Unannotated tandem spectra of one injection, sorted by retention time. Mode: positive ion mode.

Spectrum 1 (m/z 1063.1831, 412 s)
104.109[35];
105.112[5];
522.356[44];
523.350[14];
536.368[3];
544.043[3];
544.338[100];
545.336[40];
546.354[11];
625.454[3];
1043.699[5];
1063.186[6]

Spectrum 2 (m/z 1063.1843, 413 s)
104.109[48];
151.034[4];
466.327[13];
467.336[6];
480.319[8];
522.353[57];
523.282[5];
523.369[26];
524.342[4];
536.384[5];
544.231[4];
544.275[9];
544.341[100];
545.342[32];
546.279[5];
546.347[12];
927.773[4]

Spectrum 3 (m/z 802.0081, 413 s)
104.108[100];
105.107[10];
229.161[7];
263.234[5];
322.196[6];
351.248[5];
395.221[6];
423.268[8];
485.255[6];
504.346[24];
505.352[6];
522.350[12];
523.356[10];
541.865[6];
544.334[48];
545.359[9];
713.426[7];
802.017[5]

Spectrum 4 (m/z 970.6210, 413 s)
104.108[9];
184.074[13];
522.357[100];
523.361[27];
524.364[5]

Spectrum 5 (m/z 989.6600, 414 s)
104.108[6];
184.074[7];
522.357[100];
523.360[30];
524.362[5];
544.341[10]

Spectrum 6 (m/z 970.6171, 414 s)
104.107[8];
184.074[11];
504.347[4];
522.357[100];
523.360[29];
524.368[5]

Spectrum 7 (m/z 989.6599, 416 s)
104.108[13];
184.073[9];
464.322[5];
480.344[5];
496.346[5];
497.344[3];
510.351[6];
522.357[100];
523.358[36];
524.363[10];
544.340[35];
545.336[7]

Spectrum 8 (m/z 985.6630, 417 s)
104.107[6];
184.073[18];
341.307[6];
464.311[14];
480.345[3];
496.336[5];
510.359[6];
520.346[5];
522.357[100];
523.362[21];
532.338[7];
533.348[7];
535.346[4];
544.346[4]

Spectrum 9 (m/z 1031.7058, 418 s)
104.106[29];
184.076[31];
215.145[6];
341.307[24];
342.303[6];
365.310[7];
454.291[5];
485.259[5];
488.316[5];
492.343[7];
496.342[10];
497.345[5];
506.323[11];
510.219[5];
510.359[100];
511.363[35];
512.359[10];
518.324[10];
521.353[5];
522.358[93];
523.358[46];
524.353[10];
528.312[7];
532.353[5];
544.336[12];
580.349[22];
1029.709[5];
1031.708[32]

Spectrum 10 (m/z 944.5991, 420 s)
104.108[13];
184.073[24];
226.114[4];
478.333[10];
493.235[6];
496.280[9];
496.340[100];
497.294[5];
497.345[35];
510.360[6];
532.337[3];
544.347[4]

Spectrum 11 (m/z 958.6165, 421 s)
104.108[12];
184.073[10];
492.350[3];
508.367[5];
510.356[100];
511.359[27];
512.364[6]

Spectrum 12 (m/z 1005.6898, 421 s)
104.108[11];
184.072[14];
496.342[69];
497.345[12];
508.380[6];
510.360[100];
511.362[24];
512.359[5];
1005.695[24]

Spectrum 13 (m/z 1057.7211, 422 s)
104.109[13];
184.074[8];
508.378[6];
510.357[100];
511.361[29];
512.364[4];
532.338[7];
548.373[99];
549.376[29];
550.383[6];
613.453[3];
1055.739[4];
1057.724[66]

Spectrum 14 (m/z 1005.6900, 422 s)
104.107[12];
184.073[12];
492.350[3];
496.342[52];
497.346[12];
508.379[3];
510.357[100];
511.361[28];
512.365[4];
1005.690[15]

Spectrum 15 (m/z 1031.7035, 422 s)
104.108[6];
184.074[13];
492.354[3];
508.378[8];
510.357[100];
511.358[16];
512.362[5];
520.341[4];
522.355[29];
523.359[9];
532.337[9];
533.343[3];
548.371[8];
1031.696[9]

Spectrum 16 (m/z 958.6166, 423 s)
104.108[12];
184.075[14];
508.377[4];
510.358[100];
511.359[22]

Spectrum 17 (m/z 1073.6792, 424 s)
104.108[4];
184.071[7];
341.305[3];
508.301[5];
510.352[6];
526.319[4];
530.358[5];
548.297[41];
548.370[100];
549.312[8];
549.374[36];
550.380[9]

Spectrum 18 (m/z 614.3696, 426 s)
86.099[4];
95.054[6];
122.060[4];
140.068[6];
145.995[3];
158.081[42];
159.086[4];
176.090[35];
177.084[5];
182.093[3];
201.127[5];
220.033[14];
264.120[3];
294.069[6];
317.202[6];
324.285[3];
341.305[100];
342.305[15];
343.305[7];
542.327[5];
543.338[4];
560.303[4];
560.342[8]

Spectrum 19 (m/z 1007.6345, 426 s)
341.304[100];
342.308[22];
482.324[45];
483.326[10];
526.313[4]

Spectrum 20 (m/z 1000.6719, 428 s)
341.304[100];
342.306[21];
482.324[29];
483.324[7];
520.334[5];
522.355[8];
536.375[3]

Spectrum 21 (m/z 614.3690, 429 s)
122.062[14];
137.060[8];
140.072[22];
158.082[41];
159.085[6];
176.092[31];
177.094[10];
220.036[10];
276.063[6];
294.076[9];
341.305[100];
342.310[23];
343.310[3];
441.340[3];
542.324[6];
560.335[7];
561.338[3]

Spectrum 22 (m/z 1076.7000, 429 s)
216.059[4];
341.305[100];
342.312[22];
343.306[3];
464.312[7];
482.327[59];
483.329[16];
536.376[4];
548.296[12];
548.378[5];
614.367[6]

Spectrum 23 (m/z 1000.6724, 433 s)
184.073[9];
216.062[6];
310.307[6];
341.305[47];
342.309[9];
421.275[6];
464.313[25];
465.317[5];
482.323[100];
483.329[28];
484.330[5];
504.310[3];
518.329[5];
520.337[7];
522.356[20];
523.359[6]

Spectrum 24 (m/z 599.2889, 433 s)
104.108[27];
111.117[3];
131.082[3];
171.116[3];
184.073[69];
185.075[13];
185.122[3];
239.125[4];
299.136[7];
313.111[6];
313.156[100];
314.162[18];
341.303[4]

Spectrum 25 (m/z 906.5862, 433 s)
216.066[8];
268.260[3];
310.314[6];
341.250[4];
341.308[89];
342.307[17];
421.267[9];
464.312[34];
465.321[4];
482.326[100];
483.331[33];
484.335[5];
496.343[3]

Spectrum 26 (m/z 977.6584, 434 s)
184.074[11];
341.299[9];
464.316[5];
478.334[3];
482.327[16];
483.330[5];
496.341[100];
497.342[26];
498.351[6];
504.309[18]

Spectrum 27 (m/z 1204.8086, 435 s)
482.325[100];
483.330[27];
484.331[6];
963.645[45];
964.649[23];
965.651[7]

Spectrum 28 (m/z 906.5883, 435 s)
155.010[5];
183.145[5];
184.075[7];
212.140[5];
216.065[12];
244.156[5];
268.255[5];
297.088[4];
310.308[6];
341.220[4];
341.304[73];
342.311[26];
343.309[5];
421.265[11];
464.314[43];
465.321[8];
466.320[5];
482.241[5];
482.326[100];
483.330[43];
496.359[6]

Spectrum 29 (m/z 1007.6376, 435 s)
184.075[53];
185.079[4];
482.328[6];
522.356[3];
524.373[100];
525.377[30];
526.381[6]

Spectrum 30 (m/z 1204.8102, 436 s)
464.314[3];
482.326[100];
483.329[25];
484.334[4];
963.647[42];
964.650[23];
965.651[7]

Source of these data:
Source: Mus musculus
Acquired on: maXis
Preparation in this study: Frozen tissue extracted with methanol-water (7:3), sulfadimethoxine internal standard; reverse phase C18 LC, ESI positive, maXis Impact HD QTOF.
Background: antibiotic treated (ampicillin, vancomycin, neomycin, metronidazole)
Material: jejunum
Extract: methanol-water (7:3)
Health: healthy
Treatment: vehicle gavage
Method: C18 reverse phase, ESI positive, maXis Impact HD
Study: Antibiotic Mice All Tissue
